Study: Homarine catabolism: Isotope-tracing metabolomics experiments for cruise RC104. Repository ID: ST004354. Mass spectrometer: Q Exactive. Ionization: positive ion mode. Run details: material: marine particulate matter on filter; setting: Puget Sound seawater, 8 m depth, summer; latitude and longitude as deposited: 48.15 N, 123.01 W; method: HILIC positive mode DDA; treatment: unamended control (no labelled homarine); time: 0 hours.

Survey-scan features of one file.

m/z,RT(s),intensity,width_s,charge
308.040,738,1.3e4,25,-
357.026,740,2.1e4,21,-
183.032,740,1.6e4,126,-
123.394,740,1.5e4,35,-
171.076,740,1.5e4,24,-
130.134,740,8.8e3,13,-
343.015,740,8.8e3,16,-
129.102,740,8.8e3,14,-
206.077,740,8.5e3,16,-
183.078,740,7.7e3,22,-
153.050,740,6.8e3,30,-
209.070,740,6.6e3,17,-
99.092,741,6.9e3,11,-
383.399,742,3.1e4,208,-
99.041,742,1.5e4,118,-
212.057,742,9.9e3,20,-
74.033,742,8.7e3,26,-
241.022,742,6.7e3,13,-
129.066,742,6.6e3,39,-
183.160,744,2.2e4,61,-
144.065,744,1.3e4,18,-
217.107,744,8.2e3,11,-
241.999,744,6.6e3,10,-
536.165,744,6.6e3,14,-
261.108,745,3.6e4,18,-
382.065,745,1.5e4,14,-
100.040,745,1.4e4,18,-
219.097,745,9.7e3,21,-
187.126,745,7.0e3,17,-
162.076,747,3.2e4,20,-
157.979,747,2.4e4,59,-
181.048,747,2.3e4,85,-
159.076,747,2.3e4,15,-
224.987,747,8.5e3,92,-
193.134,747,6.9e3,14,-
62.982,747,6.8e3,15,-
176.103,748,3.5e4,15,-
106.053,748,1.4e4,11,-
168.078,748,1.4e4,31,-
165.147,748,1.1e4,18,-
315.003,748,1.1e4,64,-
246.156,748,7.1e3,18,-
112.100,749,9.8e3,90,-
98.060,749,9.6e3,10,-
163.524,749,9.4e3,42,-
133.063,749,8.6e3,28,-
113.071,749,8.1e3,19,-
304.993,751,1.1e4,15,-
294.978,751,9.9e3,39,-
123.066,751,8.9e3,15,-
304.937,751,7.3e3,8,-
219.047,751,7.1e3,18,-
123.049,752,3.8e4,27,-
142.123,752,8.4e3,14,-
145.985,752,6.8e3,44,-
522.202,754,1.3e4,34,-
123.016,754,9.2e3,14,-
358.201,754,8.8e3,17,-
192.954,754,8.5e3,15,-
145.061,754,7.9e3,18,-
324.216,754,7.9e3,17,-
265.080,755,2.4e4,26,-
319.114,755,1.2e4,49,-
128.954,755,7.1e3,21,-
74.531,756,1.4e4,15,-
343.295,756,1.1e4,151,-
95.086,756,9.9e3,32,-
209.052,756,8.9e3,63,-
132.966,756,8.2e3,38,-
254.965,756,7.2e3,8,-
123.032,758,3.7e4,31,-
99.056,758,9.0e3,73,-
101.035,758,8.9e3,22,-
97.085,758,7.2e3,32,-
238.988,759,3.0e4,195,-
186.036,759,8.5e3,22,-
120.102,759,7.9e3,28,-
275.091,759,6.9e3,8,-
394.006,760,8.9e3,69,-
217.107,760,7.1e3,14,-
183.035,762,1.4e4,52,-
125.047,762,1.3e4,65,-
229.950,762,1.2e4,123,-
269.974,762,9.2e3,18,-
301.952,762,8.7e3,13,-
182.034,763,1.8e4,37,-
453.974,763,1.7e4,81,-
115.964,763,1.0e4,15,-
315.003,763,9.3e3,46,-
103.087,763,9.0e3,48,-
169.047,763,8.3e3,24,-
255.962,763,8.1e3,24,-
224.164,763,7.2e3,13,-
238.067,763,6.6e3,21,-
95.050,765,3.8e4,40,-
125.020,765,3.5e4,212,-
98.985,765,2.6e4,37,-
215.089,765,2.0e4,56,-
90.526,765,2.0e4,36,-
416.978,765,1.2e4,119,-
131.082,765,1.1e4,121,-
648.884,765,9.1e3,8,-
164.612,765,9.0e3,38,-
669.865,765,7.9e3,26,-
149.117,765,7.5e3,17,-
170.027,765,7.3e3,13,-
159.975,765,7.1e3,15,-
165.030,765,6.8e3,8,-
190.956,766,2.2e4,152,-
114.955,766,1.6e4,18,-
684.254,766,1.2e4,31,-
112.051,766,1.0e4,58,-
524.896,766,9.9e3,111,-
409.984,766,8.7e3,101,-
115.095,766,8.4e3,14,-
426.948,766,7.6e3,11,-
109.076,766,6.7e3,28,-
222.057,768,1.0e4,150,-
191.957,768,8.6e3,28,-
500.947,768,8.4e3,25,-
159.061,768,8.0e3,6,-
117.114,768,6.7e3,39,-
312.016,768,6.6e3,7,-
127.017,769,6.7e3,17,-
313.143,770,1.3e4,7,-
454.960,770,9.8e3,36,-
128.118,770,8.5e3,18,-
219.047,770,8.3e3,21,-
315.998,772,9.5e3,31,-
289.000,772,9.3e3,17,-
160.023,772,7.4e3,42,-
123.394,773,1.7e4,21,-
91.543,773,1.3e4,24,-
325.043,773,1.1e4,21,-
164.612,773,9.8e3,10,-
336.326,773,7.9e3,24,-
111.541,773,7.7e3,14,-
140.011,773,6.9e3,24,-
304.992,773,6.7e3,13,-
157.979,774,3.1e4,108,-
148.097,774,1.4e4,27,-
354.977,774,9.3e3,76,-
197.041,774,9.1e3,14,-
499.951,774,8.5e3,48,-
118.123,774,6.7e3,19,-
142.048,776,1.7e4,16,-
269.974,776,9.7e3,57,-
184.037,776,6.7e3,18,-
434.186,777,2.8e4,20,-
173.021,777,1.6e4,30,-
415.981,777,1.0e4,51,-
128.071,777,9.3e3,17,-
117.102,777,8.1e3,6,-
123.112,777,7.7e3,28,-
280.002,779,1.0e4,56,-
236.113,779,8.9e3,9,-
104.908,779,8.8e3,49,-
123.055,779,8.1e3,28,-
83.039,779,7.6e3,11,-
374.962,779,7.2e3,26,-
277.139,780,2.0e4,16,-
142.048,780,1.9e4,11,-
214.107,780,1.2e4,14,-
149.117,780,8.6e3,18,-
143.066,780,7.8e3,20,-
256.975,780,6.8e3,35,-
301.952,782,8.2e3,11,-
647.883,783,1.3e4,55,-
502.914,783,1.3e4,101,-
186.036,783,9.0e3,14,-
183.078,783,9.0e3,33,-
95.050,784,4.2e4,17,-
83.536,784,1.8e4,13,-
74.531,784,1.4e4,33,-
200.045,784,8.1e3,113,-
75.094,786,8.9e3,35,-
143.004,786,7.4e3,17,-
170.012,787,1.7e4,23,-
103.087,787,8.7e3,27,-
130.134,787,8.3e3,48,-
128.118,787,7.8e3,20,-
268.977,787,7.7e3,16,-
99.092,787,7.6e3,9,-
145.985,787,7.5e3,41,-
237.001,789,1.3e4,81,-
129.102,789,8.0e3,34,-
122.688,790,1.7e4,27,-
114.105,790,1.0e4,25,-
123.065,790,1.0e4,99,-
232.093,790,1.0e4,17,-
669.865,790,8.6e3,11,-
240.142,790,7.3e3,18,-
140.017,790,6.9e3,46,-
452.927,790,6.8e3,10,-
496.917,792,2.3e4,118,-
324.968,792,1.0e4,27,-
184.037,792,9.4e3,20,-
150.027,792,8.3e3,10,-
353.981,792,8.0e3,8,-
215.089,793,1.6e4,35,-
142.048,793,1.3e4,21,-
649.881,793,1.0e4,119,-
436.342,793,9.1e3,29,-
470.938,793,8.5e3,36,-
519.888,794,8.5e3,20,-
99.056,794,8.4e3,25,-
107.061,794,8.1e3,21,-
252.144,794,8.0e3,24,-
543.941,796,1.1e4,24,-
134.096,796,8.1e3,34,-
142.004,796,8.1e3,13,-
65.027,796,6.7e3,26,-
154.948,797,1.7e4,111,-
359.138,797,9.4e3,107,-
290.269,797,6.8e3,52,-
747.830,797,6.7e3,12,-
140.015,799,2.1e4,208,-
335.073,799,1.5e4,18,-
303.177,799,1.1e4,15,-
88.113,799,9.0e3,56,-
197.972,799,8.7e3,25,-
186.961,799,8.0e3,42,-
163.075,799,6.9e3,8,-
220.919,800,1.8e4,17,-
164.080,800,1.5e4,20,-
142.026,800,1.4e4,30,-
225.984,800,9.7e3,42,-
62.982,800,8.7e3,40,-
239.964,801,2.2e4,108,-
498.914,801,1.2e4,71,-
178.082,801,9.2e3,43,-
97.085,801,8.5e3,32,-
304.248,801,8.3e3,14,-
226.180,801,8.0e3,46,-
95.050,803,3.9e4,17,-
261.946,803,9.0e3,105,-
158.154,803,7.8e3,31,-
226.024,803,7.3e3,21,-
414.945,803,6.8e3,14,-
501.913,804,2.2e4,123,-
132.966,804,9.4e3,13,-
344.955,804,8.8e3,59,-
426.948,804,7.8e3,19,-
454.960,806,9.8e3,81,-
101.028,806,7.7e3,15,-
99.971,806,7.5e3,17,-
382.958,806,7.4e3,17,-
240.985,807,1.1e4,161,-
112.076,807,1.1e4,113,-
83.018,807,9.8e3,26,-
183.078,807,9.1e3,15,-
374.962,807,7.4e3,19,-
412.947,808,2.0e4,78,-
642.887,808,8.6e3,67,-
499.951,808,8.4e3,10,-
247.960,810,2.1e4,85,-
254.999,810,1.5e4,77,-
522.202,810,1.2e4,17,-
168.050,810,1.1e4,56,-
179.997,811,2.5e4,165,-
345.941,811,1.4e4,70,-
648.884,811,9.6e3,80,-
176.025,811,9.2e3,57,-
179.064,811,7.6e3,36,-
350.017,811,7.0e3,50,-
99.988,813,1.2e4,45,-
394.006,813,9.2e3,46,-
133.063,813,8.5e3,38,-
669.865,813,8.0e3,10,-
109.076,813,7.8e3,15,-
128.071,813,7.6e3,23,-
142.048,814,1.5e4,15,-
89.071,814,1.2e4,172,-
123.015,814,1.1e4,109,-
112.100,814,1.0e4,31,-
165.147,814,9.1e3,76,-
230.248,814,9.1e3,23,-
345.915,814,7.9e3,25,-
111.541,814,7.7e3,17,-
323.934,814,6.7e3,18,-
141.014,815,2.1e4,108,-
525.893,815,1.1e4,109,-
135.047,815,1.1e4,63,-
260.197,815,7.4e3,25,-
275.091,815,7.0e3,14,-
187.144,815,6.6e3,33,-
415.981,817,8.7e3,22,-
89.060,817,8.6e3,15,-
117.102,817,8.3e3,12,-
128.118,817,6.8e3,8,-
340.267,818,1.9e4,111,-
217.107,818,9.5e3,48,-
180.997,818,8.3e3,24,-
243.207,818,7.3e3,24,-
324.968,818,7.2e3,8,-
123.112,818,6.6e3,21,-
95.050,819,4.0e4,10,-
115.060,819,1.4e4,42,-
132.966,819,1.2e4,44,-
103.087,819,9.8e3,22,-
113.071,819,8.4e3,101,-
170.027,819,8.1e3,101,-
355.368,819,7.2e3,25,-
112.051,821,1.2e4,49,-
114.105,821,9.8e3,36,-
319.114,821,8.2e3,39,-
74.033,822,9.5e3,36,-
101.079,822,6.7e3,14,-
334.089,824,2.0e4,57,-
167.061,824,1.4e4,57,-
294.978,824,8.7e3,39,-
203.955,824,6.7e3,17,-
261.143,825,1.1e4,66,-
74.531,825,1.0e4,17,-
434.929,825,9.1e3,87,-
62.982,825,8.7e3,41,-
198.128,825,7.8e3,28,-
452.927,825,7.7e3,8,-
253.952,826,1.1e4,98,-
147.008,826,8.5e3,17,-
118.123,826,8.2e3,40,-
127.017,826,7.9e3,24,-
142.123,826,7.0e3,77,-
303.959,828,1.4e4,42,-
390.939,828,1.1e4,112,-
136.971,828,7.0e3,44,-
198.009,829,4.3e4,74,-
212.938,829,1.2e4,66,-
98.080,829,7.4e3,11,-
241.022,829,7.0e3,13,-
122.970,831,8.7e3,11,-
346.949,832,1.6e4,104,-
76.076,832,1.2e4,71,-
154.005,832,8.1e3,13,-
304.993,832,8.0e3,76,-
130.933,833,2.3e4,80,-
319.115,833,1.5e4,10,-
223.050,833,1.3e4,112,-
503.911,833,1.3e4,55,-
359.138,833,1.1e4,39,-
123.015,833,1.1e4,22,-
186.185,833,1.1e4,102,-
77.039,833,9.6e3,11,-
375.116,833,8.7e3,34,-
128.071,833,7.6e3,13,-
119.036,833,6.7e3,10,-
123.007,835,2.4e4,197,-
83.038,835,1.5e4,28,-
186.036,835,1.1e4,89,-
222.952,835,8.9e3,32,-
197.972,835,8.6e3,46,-
289.958,835,8.0e3,10,-
536.165,835,7.1e3,20,-
223.986,836,2.9e4,195,-
517.891,836,1.3e4,83,-
71.069,836,1.0e4,28,-
286.985,836,9.4e3,24,-
96.045,836,8.5e3,21,-
95.050,838,4.4e4,21,-
523.895,838,1.6e4,91,-
123.394,838,1.4e4,30,-
184.037,838,1.1e4,64,-
358.201,838,9.0e3,20,-
382.958,838,6.7e3,30,-
236.953,839,1.3e4,122,-
88.113,839,7.8e3,21,-
500.947,839,7.8e3,17,-
269.974,839,7.6e3,28,-
220.990,839,7.4e3,15,-
558.917,841,1.0e4,108,-
61.048,841,8.5e3,50,-
178.082,841,8.4e3,48,-
290.269,841,8.2e3,22,-
426.948,841,8.0e3,38,-
147.008,841,7.1e3,27,-
268.977,841,6.6e3,24,-
543.941,842,1.4e4,35,-
159.015,842,1.1e4,74,-
254.965,842,9.8e3,46,-
196.975,842,8.4e3,80,-
101.035,842,7.5e3,21,-
106.038,843,9.8e3,50,-
229.199,843,8.7e3,57,-
328.977,845,4.3e4,197,-
212.986,845,2.8e4,170,-
353.981,845,1.1e4,46,-
642.887,845,8.9e3,24,-
295.978,845,8.5e3,13,-
330.975,845,8.1e3,15,-
336.325,845,6.9e3,11,-
273.253,846,1.4e4,22,-
497.918,846,1.3e4,8,-
223.021,846,1.3e4,125,-
120.033,846,8.4e3,23,-
115.964,846,6.9e3,15,-
272.142,848,1.6e4,114,-
415.981,848,1.2e4,38,-
186.944,848,8.7e3,86,-
354.977,848,8.0e3,28,-
103.087,848,7.4e3,17,-
